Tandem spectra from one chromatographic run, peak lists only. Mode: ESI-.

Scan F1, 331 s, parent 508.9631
[59.0137  0.07; 99.0066  0.04; 130.0503  0.05; 141.0164  1.00; 181.0040  0.03; 212.0580  0.38; 223.0142  0.16; 246.9828  0.17; 263.0197  0.07; 328.9794  0.05]

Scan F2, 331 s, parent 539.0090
[59.0159  0.02; 130.0519  0.07; 141.0147  0.45; 170.0387  0.05; 171.0516  0.05; 211.0035  0.19; 212.0539  0.18; 223.0205  0.07; 293.0047  1.00; 375.0099  0.07]

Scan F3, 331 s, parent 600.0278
[59.0180  0.11; 108.0123  0.11; 141.0164  1.00; 190.0155  0.93; 212.0539  0.21; 223.0247  0.27; 272.0170  0.21; 292.9999  0.11; 305.0290  0.21; 354.0040  0.11]

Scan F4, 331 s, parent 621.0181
[59.0126  0.13; 141.0164  0.35; 211.0014  0.13; 212.0498  0.31; 223.0163  0.13; 293.0047  1.00; 294.0519  0.19; 324.9624  0.19; 375.0045  0.54; 396.9796  0.25]

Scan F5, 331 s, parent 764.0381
[141.0197  0.60; 170.0387  0.20; 190.0213  0.30; 223.0163  0.30; 272.0124  0.30; 293.0047  0.50; 305.0168  0.85; 354.0172  1.00; 387.0174  0.40; 436.0205  0.30]

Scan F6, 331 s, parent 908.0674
[305.0192  0.40; 334.0450  0.12; 387.0202  0.44; 416.0562  0.62; 469.0356  0.23; 498.0521  0.46; 551.0286  0.42; 580.0612  1.00; 662.0662  0.38; 744.0576  0.23]

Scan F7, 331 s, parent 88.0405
[45.0010  1.00; 71.0150  1.00]

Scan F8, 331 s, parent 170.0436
[59.0137  0.12; 88.0398  1.00]

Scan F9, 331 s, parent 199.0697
[88.0412  1.00]

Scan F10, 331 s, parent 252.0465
[59.0148  0.11; 88.0398  1.00]

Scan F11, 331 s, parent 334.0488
[59.0148  0.16; 88.0398  1.00; 141.0197  0.05; 170.0442  0.18]

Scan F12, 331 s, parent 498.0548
[59.0126  0.04; 88.0398  0.21; 141.0181  0.39; 170.0442  1.00; 223.0184  0.03; 252.0478  0.05]

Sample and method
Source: Homo sapiens
MS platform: ABI Sciex 6600 TripleTOF
Preparation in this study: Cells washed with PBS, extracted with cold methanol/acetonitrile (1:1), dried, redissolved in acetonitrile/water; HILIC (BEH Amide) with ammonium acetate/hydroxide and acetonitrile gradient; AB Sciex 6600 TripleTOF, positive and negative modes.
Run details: material: Cultured cells; genotype: circLARP2 knockout; strain: PLC/PRF/5 (PLC) hepatocellular carcinoma cell line; chromatography: HILIC; ACQUITY UPLC BEH Amide (100 x 2.1mm,1.7um)
Title: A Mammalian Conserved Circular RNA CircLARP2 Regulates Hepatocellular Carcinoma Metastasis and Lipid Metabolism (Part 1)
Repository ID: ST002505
